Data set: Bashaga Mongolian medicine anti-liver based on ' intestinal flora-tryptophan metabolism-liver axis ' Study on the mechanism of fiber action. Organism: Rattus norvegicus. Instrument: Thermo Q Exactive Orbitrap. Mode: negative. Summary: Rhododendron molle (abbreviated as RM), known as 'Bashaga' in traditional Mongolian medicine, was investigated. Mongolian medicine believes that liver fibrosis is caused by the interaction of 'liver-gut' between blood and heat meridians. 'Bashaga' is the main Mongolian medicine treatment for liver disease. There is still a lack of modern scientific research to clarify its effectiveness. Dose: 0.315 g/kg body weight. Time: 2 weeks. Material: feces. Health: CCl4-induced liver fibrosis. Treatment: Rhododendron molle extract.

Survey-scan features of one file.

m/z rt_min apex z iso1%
278.103 3.41 1.3e5 - -
233.139 3.41 1.2e5 - -
294.098 3.41 1.1e5 - -
196.061 3.41 1.0e5 - -
260.122 3.41 9.7e4 - -
291.145 3.41 4.3e4 - -
467.101 3.45 5.8e5 - -
635.272 3.45 5.3e5 - -
435.206 3.45 5.1e5 1 21
361.140 3.45 4.9e5 - -
377.218 3.45 4.3e5 - -
276.018 3.45 4.1e5 - -
323.080 3.45 2.7e5 - -
485.112 3.45 2.5e5 - -
515.122 3.45 2.2e5 - -
200.092 3.45 2.2e5 - -
135.894 3.45 2.1e5 - -
271.119 3.45 2.0e5 - -
153.868 3.45 1.6e5 - -
123.044 3.45 1.5e5 - -
199.097 3.45 1.4e5 - -
261.171 3.45 1.4e5 - -
337.095 3.45 1.2e5 - -
285.098 3.45 1.2e5 - -
197.081 3.45 9.6e4 - -
459.169 3.45 9.5e4 - -
308.114 3.45 9.4e4 - -
433.115 3.45 9.2e4 - -
318.200 3.45 8.9e4 - -
344.089 3.45 7.6e4 - -
257.049 3.45 7.2e4 - -
241.071 3.49 2.1e5 - -
201.112 3.52 5.1e5 - -
466.292 3.52 4.7e5 - -
665.283 3.52 4.5e5 1 27
302.107 3.52 4.2e5 - -
331.176 3.52 3.6e5 - -
275.060 3.52 2.9e5 - -
317.160 3.52 2.6e5 - -
435.260 3.52 2.3e5 - -
288.619 3.52 2.3e5 - -
631.240 3.52 1.9e5 - -
382.232 3.52 1.9e5 - -
329.070 3.52 1.9e5 - -
215.128 3.52 1.7e5 - -
247.064 3.52 1.6e5 - -
197.807 3.52 1.5e5 - -
218.111 3.52 1.4e5 - -
439.164 3.52 1.4e5 - -
470.261 3.52 1.4e5 - -
195.810 3.52 1.4e5 - -
439.107 3.52 1.4e5 - -
379.105 3.52 1.1e5 - -
319.130 3.52 1.0e5 - -
301.111 3.52 9.4e4 - -
146.965 3.52 9.1e4 - -
469.210 3.52 8.2e4 - -
307.122 3.56 5.9e5 - -
723.502 3.56 4.0e5 - -
253.108 3.56 3.9e5 - -
423.075 3.56 3.6e5 - -
275.150 3.56 3.2e5 - -
276.085 3.56 3.0e5 - -
319.212 3.56 2.8e5 - -
836.585 3.56 2.7e5 - -
333.192 3.56 2.6e5 - -
591.282 3.56 2.4e5 - -
263.060 3.56 2.4e5 - -
449.146 3.56 2.1e5 - -
424.219 3.56 1.7e5 - -
346.104 3.56 1.5e5 - -
299.113 3.56 1.5e5 - -
353.197 3.56 1.3e5 - -
313.129 3.56 1.3e5 - -
349.132 3.59 4.3e5 - -
181.086 3.59 3.7e5 - -
393.286 3.59 3.6e5 - -
439.292 3.59 2.8e5 - -
277.093 3.59 2.6e5 - -
323.161 3.59 2.5e5 - -
254.103 3.59 2.5e5 - -
435.167 3.59 2.4e5 - -
203.128 3.59 2.4e5 - -
303.181 3.59 2.2e5 - -
463.163 3.59 2.1e5 - -
196.007 3.59 1.7e5 - -
171.065 3.59 1.6e5 - -
432.178 3.59 1.4e5 - -
421.244 3.59 8.0e4 - -
253.071 3.63 5.6e5 - -
305.106 3.63 5.1e5 - -
301.072 3.63 5.0e5 - -
167.034 3.63 4.9e5 - -
237.080 3.63 3.8e5 - -
347.150 3.63 3.3e5 - -
407.265 3.63 2.6e5 - -
423.296 3.63 2.4e5 - -
190.050 3.63 1.7e5 - -
137.023 3.63 1.4e5 - -
385.186 3.63 9.6e4 - -
257.139 3.66 5.0e5 - -
285.134 3.66 4.5e5 - -
327.091 3.66 3.4e5 - -
557.203 3.66 3.3e5 - -
211.097 3.66 2.9e5 - -
146.060 3.66 2.7e5 - -
339.094 3.66 2.6e5 - -
543.317 3.66 2.4e5 - -
260.132 3.66 2.4e5 - -
543.187 3.66 2.4e5 - -
323.149 3.66 2.4e5 - -
515.322 3.66 2.0e5 - -
471.169 3.66 1.8e5 - -
365.162 3.66 1.7e5 - -
349.095 3.66 1.6e5 - -
489.180 3.66 1.6e5 - -
455.265 3.66 1.5e5 - -
236.072 3.66 1.3e5 - -
227.067 3.66 1.2e5 - -
433.190 3.70 5.8e5 - -
263.096 3.70 5.4e5 - -
309.101 3.70 5.0e5 - -
417.119 3.70 4.6e5 - -
450.297 3.70 3.5e5 - -
513.213 3.70 3.4e5 - -
281.070 3.70 3.4e5 - -
401.125 3.70 3.2e5 - -
579.150 3.70 3.2e5 1 44
347.207 3.70 2.9e5 - -
461.148 3.70 2.5e5 - -
399.202 3.70 2.5e5 - -
375.202 3.70 2.4e5 - -
329.161 3.70 2.4e5 - -
373.095 3.70 2.3e5 - -
613.192 3.70 2.2e5 - -
530.254 3.70 2.2e5 - -
429.195 3.70 2.1e5 - -
431.135 3.70 2.0e5 - -
635.310 3.70 1.9e5 - -
267.091 3.70 1.8e5 - -
439.235 3.70 1.8e5 - -
357.192 3.73 5.6e5 - -
405.249 3.73 5.5e5 - -
317.140 3.73 5.3e5 - -
229.108 3.73 5.2e5 - -
383.077 3.73 5.1e5 - -
283.118 3.73 5.0e5 - -
429.158 3.73 5.0e5 - -
363.181 3.73 4.9e5 - -
381.159 3.73 4.8e5 - -
313.166 3.73 4.6e5 - -
337.132 3.73 4.4e5 - -
449.184 3.73 3.9e5 - -
589.303 3.73 3.8e5 - -
447.169 3.73 3.8e5 - -
241.144 3.73 3.7e5 - -
335.117 3.73 3.7e5 - -
268.065 3.73 3.6e5 - -
587.213 3.73 3.6e5 - -
383.244 3.73 3.4e5 - -
439.269 3.73 3.2e5 - -
461.054 3.73 3.1e5 - -
619.315 3.73 2.9e5 - -
454.266 3.73 2.7e5 - -
617.299 3.73 2.6e5 - -
559.258 3.73 2.6e5 - -
573.235 3.73 2.5e5 - -
239.128 3.73 2.5e5 - -
499.200 3.73 2.4e5 - -
445.189 3.73 2.4e5 - -
467.195 3.73 2.3e5 - -
511.290 3.73 2.3e5 - -
303.125 3.73 2.2e5 - -
327.145 3.73 2.2e5 - -
491.156 3.73 1.9e5 - -
417.158 3.73 1.8e5 - -
455.140 3.73 1.8e5 - -
419.228 3.73 1.8e5 - -
417.213 3.73 1.8e5 - -
491.195 3.73 1.7e5 - -
221.085 3.73 1.7e5 - -
621.330 3.73 1.6e5 - -
419.264 3.73 1.5e5 - -
415.142 3.73 1.4e5 - -
509.275 3.73 1.1e5 - -
351.181 3.77 5.9e5 - -
485.257 3.77 5.3e5 - -
527.193 3.77 4.9e5 - -
383.207 3.77 4.6e5 - -
383.111 3.77 3.5e5 - -
513.307 3.77 3.2e5 - -
299.096 3.77 3.1e5 - -
585.197 3.77 3.1e5 - -
247.155 3.77 2.8e5 - -
529.209 3.77 2.7e5 - -
523.292 3.77 2.7e5 - -
255.124 3.77 2.4e5 - -
345.192 3.77 2.4e5 - -
573.197 3.77 2.1e5 - -
421.114 3.77 1.8e5 - -
553.302 3.77 1.8e5 - -
541.302 3.77 1.7e5 - -
503.231 3.77 1.7e5 - -
583.258 3.77 1.6e5 - -
541.338 3.80 4.3e5 - -
311.150 3.80 4.0e5 - -
615.208 3.80 3.8e5 - -
297.134 3.80 3.6e5 - -
165.055 3.80 3.5e5 - -
289.111 3.80 3.0e5 - -
261.161 3.80 2.9e5 - -
619.277 3.80 2.7e5 - -
413.255 3.80 2.4e5 - -
379.143 3.80 2.3e5 - -
341.160 3.80 2.2e5 - -
465.179 3.80 2.1e5 - -
427.143 3.80 2.0e5 - -
597.160 3.80 1.5e5 - -
315.181 3.84 5.9e5 - -
555.187 3.84 5.6e5 - -
470.229 3.84 5.3e5 - -
351.112 3.84 4.9e5 - -
499.328 3.84 4.5e5 - -
551.323 3.84 4.3e5 - -
633.245 3.84 4.0e5 - -
361.093 3.84 3.8e5 - -
297.170 3.84 3.3e5 - -
391.104 3.84 3.3e5 - -
571.255 3.84 3.1e5 - -
557.278 3.84 3.1e5 - -
437.221 3.84 3.1e5 - -
261.113 3.84 3.0e5 - -
279.091 3.84 2.9e5 - -
489.252 3.84 2.7e5 - -
573.273 3.84 2.5e5 - -
527.230 3.84 2.5e5 - -
451.200 3.84 2.5e5 - -
425.218 3.84 2.3e5 - -
617.223 3.84 2.3e5 - -
401.163 3.84 2.3e5 - -
403.179 3.84 2.0e5 - -
353.161 3.84 1.8e5 - -
540.325 3.84 1.7e5 - -
575.252 3.84 1.6e5 - -
515.232 3.84 1.4e5 - -
541.172 3.84 1.4e5 - -
367.176 3.84 1.2e5 - -
501.216 3.87 5.9e5 - -
489.049 3.87 5.8e5 - -
293.106 3.87 5.6e5 - -
525.307 3.87 5.3e5 1 42
557.240 3.87 4.5e5 - -
409.223 3.87 4.2e5 - -
269.139 3.87 4.2e5 - -
452.120 3.87 4.1e5 - -
343.085 3.87 3.3e5 - -
473.185 3.87 3.1e5 - -
537.307 3.87 3.0e5 - -
489.270 3.87 2.4e5 - -
493.280 3.87 2.4e5 - -
497.220 3.87 2.3e5 - -
555.317 3.87 2.3e5 - -
377.162 3.87 2.3e5 - -
569.333 3.87 2.2e5 - -
535.292 3.87 2.2e5 - -
369.192 3.87 2.1e5 - -
331.085 3.87 2.1e5 - -
408.224 3.87 2.0e5 - -
433.151 3.87 2.0e5 - -
259.155 3.87 2.0e5 - -
453.215 3.87 2.0e5 - -
525.252 3.87 1.9e5 - -
553.247 3.87 1.8e5 - -
413.217 3.87 1.7e5 - -
435.239 3.87 1.7e5 - -
423.203 3.87 1.5e5 - -
569.241 3.87 1.5e5 - -
399.239 3.87 1.3e5 - -
881.396 3.91 5.0e5 1 50
195.102 3.91 4.5e5 - -
337.165 3.91 4.0e5 - -
527.268 3.91 3.9e5 - -
299.186 3.91 3.7e5 - -
387.184 3.91 3.7e5 - -
265.144 3.91 3.6e5 - -
420.214 3.91 3.5e5 - -
425.185 3.91 3.1e5 - -
259.181 3.91 3.0e5 - -
355.176 3.91 2.9e5 - -
575.288 3.91 2.9e5 - -
163.039 3.91 2.5e5 - -
645.255 3.91 2.4e5 - -
343.176 3.91 2.3e5 - -
228.074 3.91 2.3e5 - -
587.251 3.91 1.6e5 - -
415.234 3.91 1.3e5 - -
267.160 3.94 5.1e5 - -
629.224 3.94 4.9e5 - -
401.218 3.94 4.6e5 - -
539.322 3.94 4.6e5 - -
651.291 3.94 4.5e5 - -
515.314 3.94 4.5e5 - -
279.123 3.94 4.2e5 - -
507.296 3.94 3.6e5 - -
437.254 3.94 3.6e5 - -
397.223 3.94 3.5e5 - -
500.297 3.94 3.5e5 - -
827.311 3.94 3.3e5 - -
512.268 3.94 3.1e5 - -
529.283 3.94 3.1e5 - -
327.181 3.94 3.0e5 - -
431.229 3.94 2.9e5 - -
373.187 3.94 2.8e5 - -
567.353 3.94 2.7e5 - -
445.226 3.94 2.5e5 - -
603.320 3.94 2.5e5 - -
455.174 3.94 2.5e5 - -
321.137 3.94 2.3e5 - -
365.163 3.94 1.9e5 - -
544.313 3.94 1.9e5 - -
397.187 3.94 1.9e5 - -
350.205 3.94 1.9e5 - -
355.249 3.94 1.8e5 - -
368.216 3.94 1.7e5 - -
331.156 3.94 1.6e5 - -
341.106 3.94 1.6e5 - -
521.276 3.94 1.5e5 - -
601.268 3.94 1.1e5 - -
235.064 3.98 5.5e5 - -
440.098 3.98 5.5e5 - -
537.343 3.98 5.3e5 1 34
687.269 3.98 5.2e5 1 43
581.166 3.98 4.6e5 - -
424.161 3.98 4.5e5 - -
351.217 3.98 4.3e5 - -
637.276 3.98 4.1e5 1 38
417.195 3.98 3.5e5 - -
272.056 3.98 3.5e5 - -
395.208 3.98 3.2e5 - -
549.307 3.98 2.9e5 - -
601.305 3.98 2.9e5 - -
539.192 3.98 2.6e5 - -
457.190 3.98 2.5e5 - -
525.213 3.98 2.5e5 - -
561.273 3.98 2.5e5 - -
555.263 3.98 2.3e5 - -
465.249 3.98 2.3e5 - -
425.088 3.98 2.2e5 - -
587.289 3.98 1.7e5 - -
371.207 3.98 1.7e5 - -
659.328 3.98 1.5e5 - -
503.266 3.98 1.3e5 - -
443.313 4.02 5.3e5 - -
430.227 4.02 3.8e5 - -
456.271 4.02 3.5e5 - -
605.298 4.02 3.3e5 - -
155.107 4.02 2.9e5 - -
550.223 4.02 2.7e5 - -
751.296 4.02 1.9e5 - -
553.172 4.02 1.9e5 - -
538.309 4.02 1.5e5 - -
509.312 4.05 5.9e5 1 32
343.120 4.05 5.5e5 - -
227.092 4.05 5.2e5 - -
301.202 4.05 4.5e5 - -
545.278 4.05 2.7e5 - -
765.275 4.05 2.4e5 - -
661.250 4.05 2.3e5 - -
505.281 4.05 2.2e5 - -
325.166 4.05 2.1e5 - -
373.131 4.05 1.9e5 - -
585.273 4.05 1.7e5 - -
841.328 4.05 1.7e5 - -
331.213 4.05 1.4e5 - -
427.317 4.09 6.0e5 - -
615.244 4.09 4.2e5 1 38
455.098 4.09 3.7e5 - -
483.206 4.09 3.5e5 - -
569.278 4.09 3.5e5 - -
531.298 4.09 3.2e5 - -
363.239 4.09 2.9e5 - -
541.247 4.09 2.7e5 - -
635.260 4.09 2.2e5 - -
459.206 4.09 2.1e5 - -
597.197 4.09 1.9e5 - -
393.264 4.09 1.8e5 - -
631.277 4.09 1.7e5 - -
316.135 4.09 1.5e5 - -
371.153 4.09 1.5e5 - -
419.313 4.09 1.4e5 - -
351.112 4.12 5.1e5 - -
369.228 4.12 4.6e5 - -
409.259 4.12 4.5e5 - -
523.327 4.12 4.4e5 1 41
609.329 4.12 4.0e5 1 43
139.112 4.12 3.5e5 - -
309.134 4.12 3.5e5 - -
811.317 4.12 3.3e5 - -
377.281 4.12 3.3e5 - -
455.138 4.12 3.1e5 - -
